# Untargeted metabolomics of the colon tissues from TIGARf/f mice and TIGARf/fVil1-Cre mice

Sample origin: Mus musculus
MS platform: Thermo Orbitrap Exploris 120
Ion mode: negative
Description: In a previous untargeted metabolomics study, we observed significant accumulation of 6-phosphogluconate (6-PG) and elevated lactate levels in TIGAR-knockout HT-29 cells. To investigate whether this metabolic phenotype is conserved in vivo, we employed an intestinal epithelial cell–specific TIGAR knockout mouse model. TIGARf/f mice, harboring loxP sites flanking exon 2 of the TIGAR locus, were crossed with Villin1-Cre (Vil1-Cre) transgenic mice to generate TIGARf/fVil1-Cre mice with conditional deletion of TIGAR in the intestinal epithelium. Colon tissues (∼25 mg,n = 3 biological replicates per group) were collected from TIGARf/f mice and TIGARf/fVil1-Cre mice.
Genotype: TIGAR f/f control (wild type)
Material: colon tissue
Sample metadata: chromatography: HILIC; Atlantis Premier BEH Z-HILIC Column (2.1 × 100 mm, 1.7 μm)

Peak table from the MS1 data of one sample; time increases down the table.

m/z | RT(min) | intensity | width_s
637.2888 | 0.35 | 5.0e5 | 1
947.5731 | 0.35 | 3.9e5 | 1
415.3060 | 0.35 | 3.8e5 | 1
83.0251 | 0.35 | 3.5e5 | 1
534.2625 | 0.35 | 2.1e6 | 2
327.1458 | 0.35 | 1.9e6 | 2
443.3165 | 0.35 | 1.2e6 | 2
439.2849 | 0.35 | 1.2e6 | 2
518.2673 | 0.35 | 1.1e6 | 1
243.8992 | 0.35 | 9.6e5 | 2
234.9758 | 0.35 | 7.2e5 | 4
433.3320 | 0.35 | 7.1e5 | 2
91.0221 | 0.35 | 6.2e5 | 2
118.3214 | 0.35 | 5.7e5 | 1
225.0075 | 0.35 | 4.9e5 | 1
94.2823 | 0.35 | 4.4e5 | 1
536.2414 | 0.35 | 4.1e5 | 1
487.2616 | 0.35 | 4.0e5 | 1
461.2904 | 0.35 | 3.4e5 | 1
505.2722 | 0.35 | 3.3e5 | 1
245.8948 | 0.35 | 3.3e5 | 1
865.5020 | 0.35 | 2.4e6 | 2
205.1597 | 0.35 | 2.4e6 | 3
459.2303 | 0.35 | 2.3e6 | 2
462.2049 | 0.35 | 2.1e6 | 2
437.2905 | 0.35 | 1.7e6 | 2
447.3475 | 0.35 | 1.7e6 | 3
235.1703 | 0.35 | 1.7e6 | 4
477.3580 | 0.35 | 1.7e6 | 2
433.2144 | 0.35 | 1.6e6 | 2
513.3221 | 0.35 | 1.6e6 | 2
265.1268 | 0.35 | 1.3e6 | 2
433.1402 | 0.35 | 1.1e6 | 2
388.1548 | 0.35 | 1.1e6 | 2
434.2654 | 0.35 | 1.0e6 | 2
410.2211 | 0.35 | 8.5e5 | 1
413.2904 | 0.35 | 6.9e5 | 1
439.3061 | 0.35 | 4.8e5 | 2
373.0447 | 0.35 | 4.1e5 | 1
475.2614 | 0.36 | 2.8e6 | 1
501.3585 | 0.36 | 1.9e6 | 2
533.3845 | 0.36 | 1.9e6 | 4
531.3689 | 0.36 | 1.7e6 | 2
465.3042 | 0.36 | 1.4e6 | 1
479.2834 | 0.36 | 1.3e6 | 2
277.1661 | 0.36 | 1.1e6 | 1
817.5024 | 0.36 | 1.1e6 | 2
437.2403 | 0.36 | 1.1e6 | 1
507.2879 | 0.36 | 1.0e6 | 1
301.1116 | 0.36 | 1.0e6 | 1
247.1340 | 0.36 | 1.0e6 | 1
463.3424 | 0.36 | 7.4e5 | 1
299.0265 | 0.36 | 5.7e5 | 2
581.3426 | 0.36 | 5.4e5 | 1
413.2669 | 0.36 | 2.8e6 | 1
656.5011 | 0.36 | 1.5e6 | 1
500.3377 | 0.36 | 1.3e6 | 1
250.1448 | 0.36 | 1.1e6 | 2
537.2623 | 0.36 | 8.4e5 | 2
678.4852 | 0.37 | 1.7e6 | 1
211.1340 | 0.37 | 1.3e6 | 2
355.2637 | 0.37 | 3.3e6 | 2
441.3008 | 0.37 | 2.9e6 | 2
414.2255 | 0.37 | 2.4e6 | 1
358.2827 | 0.37 | 2.1e6 | 3
695.4520 | 0.37 | 2.1e6 | 1
739.5880 | 0.37 | 2.0e6 | 2
761.5724 | 0.37 | 1.5e6 | 2
229.1962 | 0.37 | 1.4e6 | 3
251.1652 | 0.37 | 1.2e6 | 2
223.1339 | 0.37 | 1.2e6 | 1
387.2512 | 0.38 | 3.1e6 | 2
293.1792 | 0.38 | 2.5e6 | 2
341.2692 | 0.38 | 2.4e6 | 3
653.4547 | 0.38 | 2.1e6 | 2
293.2485 | 0.38 | 1.9e6 | 1
179.1078 | 0.38 | 1.7e6 | 1
234.1625 | 0.38 | 1.5e6 | 2
411.2512 | 0.38 | 1.4e6 | 2
495.3243 | 0.38 | 1.3e6 | 3
155.0269 | 0.38 | 3.0e6 | 1
295.2642 | 0.38 | 3.0e6 | 2
631.4707 | 0.38 | 2.2e6 | 2
337.1082 | 0.38 | 2.0e6 | 2
205.1961 | 0.38 | 1.7e6 | 2
606.9204 | 0.38 | 1.7e6 | 3
239.0596 | 0.38 | 1.6e6 | 1
484.3024 | 0.38 | 1.3e6 | 2
70.3124 | 0.38 | 1.2e6 | 2
607.4707 | 0.39 | 2.8e6 | 4
629.4548 | 0.39 | 2.8e6 | 3
460.3509 | 0.39 | 2.4e6 | 3
149.0608 | 0.39 | 2.3e6 | 4
268.2363 | 0.39 | 1.4e6 | 3
75.8085 | 0.39 | 1.4e6 | 2
606.4582 | 0.39 | 1.2e6 | 4
531.3327 | 0.39 | 1.1e6 | 4
606.9288 | 0.39 | 1.8e6 | 4
583.4706 | 0.39 | 1.8e6 | 2
533.3479 | 0.39 | 1.3e6 | 2
292.1997 | 0.39 | 1.7e6 | 2
257.0819 | 0.39 | 1.7e6 | 2
242.0904 | 0.40 | 2.6e6 | 1
840.5755 | 0.40 | 1.4e6 | 6
605.4549 | 0.40 | 3.1e6 | 3
557.4559 | 0.40 | 2.1e6 | 4
347.2585 | 0.40 | 1.8e6 | 3
388.2525 | 0.40 | 1.5e6 | 3
299.2016 | 0.41 | 2.0e6 | 2
581.4552 | 0.41 | 1.8e6 | 3
549.3793 | 0.41 | 1.4e6 | 4
373.2377 | 0.41 | 1.3e6 | 3
841.5784 | 0.41 | 1.3e6 | 2
637.3719 | 0.41 | 2.5e6 | 2
389.1941 | 0.41 | 2.0e6 | 2
298.1563 | 0.41 | 1.6e6 | 4
615.3901 | 0.41 | 1.6e6 | 1
265.2172 | 0.41 | 1.3e6 | 2
325.2748 | 0.41 | 1.0e6 | 5
239.2017 | 0.42 | 2.6e6 | 2
237.1860 | 0.42 | 2.5e6 | 2
213.1860 | 0.42 | 2.3e6 | 3
144.0455 | 0.42 | 2.9e6 | 1
461.3632 | 0.42 | 2.4e6 | 2
362.2381 | 0.42 | 2.2e6 | 5
249.1859 | 0.42 | 1.9e6 | 2
329.1064 | 0.42 | 1.2e6 | 2
407.2564 | 0.42 | 8.8e5 | 3
269.0455 | 0.43 | 2.0e6 | 1
135.0452 | 0.43 | 1.6e6 | 1
338.2395 | 0.43 | 1.2e6 | 2
343.2310 | 0.43 | 1.1e6 | 2
168.9894 | 0.43 | 2.3e6 | 7
271.0613 | 0.43 | 1.2e6 | 1
431.3161 | 0.43 | 6.8e5 | 5
195.1390 | 0.44 | 2.0e6 | 2
178.0510 | 0.44 | 1.6e6 | 1
291.0002 | 0.44 | 1.6e6 | 1
376.1034 | 0.44 | 1.3e6 | 1
317.2122 | 0.44 | 1.2e6 | 3
283.2277 | 0.44 | 1.1e6 | 3
307.2278 | 0.44 | 9.7e5 | 2
357.2098 | 0.44 | 8.6e5 | 2
559.4719 | 0.44 | 7.8e5 | 2
125.0972 | 0.44 | 7.7e5 | 2
277.1808 | 0.44 | 7.6e5 | 3
293.2122 | 0.44 | 3.3e6 | 4
121.0295 | 0.44 | 2.8e6 | 1
211.1703 | 0.44 | 1.7e6 | 3
138.0197 | 0.44 | 1.6e6 | 1
255.0663 | 0.44 | 1.6e6 | 2
447.3476 | 0.44 | 1.3e6 | 4
323.2592 | 0.44 | 8.7e5 | 1
518.3563 | 0.44 | 7.6e5 | 1
583.4708 | 0.44 | 7.5e5 | 1
483.3113 | 0.44 | 7.5e5 | 1
116.9286 | 0.44 | 6.5e5 | 2
217.0031 | 0.44 | 5.7e5 | 4
325.1573 | 0.44 | 4.6e5 | 2
393.0644 | 0.44 | 2.9e6 | 2
339.9770 | 0.44 | 1.3e6 | 2
322.2470 | 0.44 | 9.7e5 | 2
535.3038 | 0.44 | 7.7e5 | 3
150.0561 | 0.44 | 7.3e5 | 2
630.3410 | 0.44 | 7.2e5 | 4
341.2149 | 0.44 | 4.7e5 | 2
361.1990 | 0.45 | 5.3e5 | 3
469.3319 | 0.45 | 4.8e5 | 4
197.1547 | 0.45 | 3.1e6 | 2
301.1446 | 0.45 | 2.8e6 | 2
245.0125 | 0.45 | 2.3e6 | 2
277.1445 | 0.45 | 1.8e6 | 2
229.0176 | 0.45 | 1.6e6 | 1
253.1809 | 0.45 | 9.9e5 | 4
255.1966 | 0.45 | 9.2e5 | 5
411.2512 | 0.45 | 8.8e5 | 2
349.2377 | 0.45 | 6.7e5 | 3
112.0517 | 0.45 | 6.0e5 | 2
299.1418 | 0.45 | 5.6e5 | 1
249.1531 | 0.46 | 3.2e6 | 2
281.2402 | 0.46 | 1.6e6 | 1
146.9660 | 0.46 | 1.4e6 | 5
457.2949 | 0.46 | 1.1e6 | 6
538.2785 | 0.46 | 9.5e5 | 3
261.1860 | 0.46 | 8.2e5 | 2
408.1634 | 0.46 | 6.8e5 | 1
441.3006 | 0.46 | 6.0e5 | 4
556.2894 | 0.46 | 5.4e5 | 2
606.3413 | 0.46 | 5.0e5 | 1
179.1078 | 0.46 | 4.5e5 | 2
224.1657 | 0.46 | 3.2e5 | 2
342.2724 | 0.46 | 3.2e5 | 2
433.3319 | 0.46 | 2.8e6 | 4
105.9894 | 0.46 | 1.0e6 | 1
84.9907 | 0.46 | 1.0e6 | 1
273.0768 | 0.46 | 9.8e5 | 2
283.0612 | 0.46 | 8.7e5 | 2
373.2743 | 0.46 | 8.0e5 | 3
174.0560 | 0.46 | 7.3e5 | 1
319.1915 | 0.46 | 6.5e5 | 3
842.5908 | 0.46 | 3.4e5 | 2
457.3228 | 0.47 | 2.7e6 | 4
363.0174 | 0.47 | 2.5e6 | 1
540.2940 | 0.47 | 2.1e6 | 3
537.3195 | 0.47 | 2.0e6 | 3
253.0507 | 0.47 | 1.6e6 | 2
435.3113 | 0.47 | 1.2e6 | 3
183.0047 | 0.47 | 1.2e6 | 1
359.2210 | 0.47 | 7.9e5 | 3
409.2721 | 0.47 | 7.8e5 | 6
596.3569 | 0.47 | 5.3e5 | 3
624.3882 | 0.47 | 4.8e5 | 2
297.0769 | 0.47 | 4.7e5 | 1
425.3059 | 0.47 | 4.4e5 | 2
376.2238 | 0.47 | 3.5e5 | 2
361.1143 | 0.47 | 3.2e5 | 2
262.1482 | 0.47 | 3.2e5 | 2
406.0211 | 0.47 | 1.8e6 | 1
475.3427 | 0.47 | 6.9e5 | 5
248.9897 | 0.47 | 5.7e5 | 1
211.0434 | 0.47 | 5.6e5 | 1
243.9921 | 0.47 | 5.5e5 | 1
443.3163 | 0.47 | 5.2e5 | 4
233.1547 | 0.47 | 5.1e5 | 3
534.3070 | 0.47 | 4.8e5 | 2
555.2420 | 0.47 | 4.4e5 | 1
201.0237 | 0.47 | 4.1e5 | 3
369.1736 | 0.47 | 3.6e5 | 3
134.0473 | 0.47 | 3.6e5 | 1
585.3523 | 0.48 | 8.9e5 | 3
333.0075 | 0.48 | 8.9e5 | 1
343.0252 | 0.48 | 5.3e5 | 1
380.9739 | 0.48 | 5.1e5 | 1
226.1449 | 0.48 | 3.8e5 | 2
162.9824 | 0.48 | 2.7e6 | 1
261.1132 | 0.48 | 2.6e6 | 2
324.1898 | 0.48 | 1.2e6 | 3
235.1373 | 0.48 | 1.2e6 | 2
248.1326 | 0.48 | 1.0e6 | 2
257.2122 | 0.48 | 7.2e5 | 4
338.1796 | 0.48 | 6.5e5 | 2
134.8947 | 0.48 | 5.5e5 | 3
209.0676 | 0.48 | 5.4e5 | 1
911.6400 | 0.48 | 5.3e5 | 2
361.2404 | 0.48 | 5.1e5 | 5
842.3914 | 0.48 | 4.7e5 | 1
720.3789 | 0.48 | 3.7e5 | 1
440.2861 | 0.48 | 3.6e5 | 1
327.2540 | 0.48 | 3.5e5 | 5
315.2541 | 0.48 | 3.1e6 | 4
221.1547 | 0.48 | 2.4e6 | 3
267.1966 | 0.48 | 2.2e6 | 3
816.3762 | 0.48 | 1.7e6 | 1
375.2207 | 0.48 | 1.7e6 | 3
359.2258 | 0.48 | 1.4e6 | 4
345.2100 | 0.48 | 1.3e6 | 3
215.0019 | 0.48 | 1.2e6 | 1
343.2848 | 0.48 | 1.0e6 | 2
844.4072 | 0.48 | 1.0e6 | 1
445.3320 | 0.48 | 9.9e5 | 4
272.0962 | 0.48 | 8.2e5 | 1
477.3582 | 0.48 | 6.4e5 | 4
331.1915 | 0.48 | 5.7e5 | 2
260.1438 | 0.48 | 5.3e5 | 1
268.0650 | 0.48 | 4.4e5 | 1
438.2164 | 0.48 | 4.2e5 | 2
220.1469 | 0.48 | 4.2e5 | 1
404.0999 | 0.48 | 4.0e5 | 1
980.6944 | 0.48 | 3.3e5 | 2
591.4627 | 0.48 | 3.2e5 | 2
157.1233 | 0.49 | 3.3e6 | 1
183.1390 | 0.49 | 1.5e6 | 2
978.6791 | 0.49 | 5.5e5 | 2
325.2021 | 0.49 | 2.7e6 | 4
309.1707 | 0.49 | 1.7e6 | 2
287.1687 | 0.49 | 1.1e6 | 2
99.0087 | 0.49 | 1.1e6 | 2
234.9740 | 0.49 | 1.0e6 | 2
608.3935 | 0.49 | 9.8e5 | 3
287.0233 | 0.49 | 3.2e5 | 2
239.1653 | 0.50 | 3.4e6 | 3
552.2731 | 0.50 | 2.5e6 | 3
301.0565 | 0.50 | 1.6e6 | 1
243.1965 | 0.50 | 1.6e6 | 3
403.0965 | 0.50 | 1.4e6 | 2
606.3778 | 0.50 | 1.3e6 | 3
583.3600 | 0.50 | 1.1e6 | 3
227.1653 | 0.50 | 9.2e5 | 2
387.1015 | 0.50 | 8.9e5 | 2
472.2186 | 0.50 | 7.8e5 | 3
556.3044 | 0.50 | 6.1e5 | 4
344.2436 | 0.50 | 6.0e5 | 2
664.3810 | 0.50 | 5.8e5 | 3
164.0717 | 0.50 | 5.4e5 | 1
303.1601 | 0.50 | 4.7e5 | 5
630.3778 | 0.50 | 4.5e5 | 3
583.3367 | 0.50 | 4.1e5 | 2
354.2644 | 0.50 | 4.1e5 | 1
568.3620 | 0.50 | 3.2e6 | 2
241.1809 | 0.50 | 2.4e6 | 4
485.3270 | 0.50 | 2.0e6 | 3
636.3492 | 0.50 | 1.7e6 | 12
604.3624 | 0.50 | 1.7e6 | 3
506.2887 | 0.50 | 1.7e6 | 3
538.3509 | 0.50 | 1.5e6 | 3
557.2892 | 0.50 | 1.5e6 | 3
563.3468 | 0.50 | 1.4e6 | 2
533.2884 | 0.50 | 1.3e6 | 3
950.6490 | 0.50 | 1.2e6 | 2
72.9931 | 0.50 | 1.0e6 | 2
489.3585 | 0.50 | 9.9e5 | 2
379.2485 | 0.50 | 8.4e5 | 4
225.1496 | 0.50 | 7.7e5 | 3
526.2576 | 0.50 | 7.5e5 | 3
109.0295 | 0.50 | 7.3e5 | 2
559.3044 | 0.50 | 7.0e5 | 2
566.3460 | 0.50 | 6.0e5 | 4
427.3204 | 0.50 | 5.7e5 | 2
807.5418 | 0.50 | 5.0e5 | 1
237.1861 | 0.50 | 4.8e5 | 2
248.9734 | 0.50 | 3.8e5 | 3
138.5873 | 0.50 | 3.1e5 | 1
565.3623 | 0.51 | 2.5e6 | 2
487.3426 | 0.51 | 2.2e6 | 3
245.0489 | 0.51 | 1.9e6 | 2
561.3308 | 0.51 | 1.3e6 | 2
273.0074 | 0.51 | 1.3e6 | 1
952.6640 | 0.51 | 1.3e6 | 1
169.1234 | 0.51 | 1.1e6 | 3
417.3007 | 0.51 | 9.0e5 | 3
195.1755 | 0.51 | 8.4e5 | 1
1049.6782 | 0.51 | 7.6e5 | 1
626.3462 | 0.51 | 7.4e5 | 4
225.1860 | 0.51 | 6.1e5 | 2
244.1377 | 0.51 | 5.5e5 | 1
823.5360 | 0.51 | 5.0e5 | 2
503.2649 | 0.51 | 3.5e5 | 1
341.1964 | 0.51 | 2.3e6 | 2
463.3426 | 0.51 | 1.4e6 | 2
297.1343 | 0.51 | 1.3e6 | 1
540.3668 | 0.51 | 1.3e6 | 3
504.2729 | 0.51 | 1.1e6 | 4
459.3112 | 0.51 | 8.2e5 | 3
703.4425 | 0.51 | 7.9e5 | 1
273.1344 | 0.51 | 7.5e5 | 2
229.1809 | 0.51 | 6.2e5 | 4
566.3825 | 0.51 | 6.0e5 | 4
479.2648 | 0.51 | 5.7e5 | 2
533.3845 | 0.51 | 5.2e5 | 4
567.3877 | 0.51 | 4.7e5 | 3
203.0020 | 0.52 | 3.2e6 | 1
143.1078 | 0.52 | 3.1e6 | 1
504.3094 | 0.52 | 3.1e6 | 2
213.1496 | 0.52 | 2.9e6 | 2
460.2831 | 0.52 | 2.9e6 | 2
506.3250 | 0.52 | 2.7e6 | 3
511.3039 | 0.52 | 2.5e6 | 2
287.2228 | 0.52 | 2.4e6 | 2
215.1653 | 0.52 | 2.4e6 | 2
393.0644 | 0.52 | 2.1e6 | 1
199.1340 | 0.52 | 1.9e6 | 2
502.2939 | 0.52 | 1.7e6 | 2
461.3269 | 0.52 | 1.5e6 | 2
481.2570 | 0.52 | 1.5e6 | 1
485.2908 | 0.52 | 1.2e6 | 2
397.2590 | 0.52 | 1.0e6 | 2
129.0558 | 0.52 | 9.8e5 | 2
387.2534 | 0.52 | 9.5e5 | 2
422.2672 | 0.52 | 8.7e5 | 2
387.2746 | 0.52 | 8.4e5 | 1
846.5501 | 0.52 | 8.0e5 | 1
377.2354 | 0.52 | 7.6e5 | 2
281.1759 | 0.52 | 7.4e5 | 2
530.3017 | 0.52 | 7.0e5 | 7
607.4581 | 0.52 | 5.9e5 | 3
215.1289 | 0.52 | 5.4e5 | 2
181.1234 | 0.52 | 5.4e5 | 2
403.2848 | 0.52 | 5.0e5 | 2
534.2920 | 0.52 | 5.0e5 | 2
435.2510 | 0.52 | 4.5e5 | 3
438.2618 | 0.52 | 3.9e5 | 2
623.4526 | 0.52 | 3.5e5 | 3
355.2484 | 0.52 | 3.3e6 | 2
557.3207 | 0.52 | 3.2e6 | 4
357.2641 | 0.52 | 3.1e6 | 2
271.2068 | 0.52 | 3.0e6 | 1
187.1340 | 0.52 | 2.9e6 | 1
134.0473 | 0.52 | 2.7e6 | 2
397.1862 | 0.52 | 2.7e6 | 1
193.0903 | 0.52 | 2.6e6 | 1
914.6485 | 0.52 | 2.5e6 | 1
487.3063 | 0.52 | 2.5e6 | 2
189.1285 | 0.52 | 2.4e6 | 1
359.2797 | 0.52 | 2.4e6 | 2
206.0856 | 0.52 | 2.1e6 | 1
450.2065 | 0.52 | 2.1e6 | 1
177.0921 | 0.52 | 2.0e6 | 2
339.1807 | 0.52 | 2.0e6 | 1
863.6040 | 0.52 | 1.9e6 | 1
912.6329 | 0.52 | 1.9e6 | 1
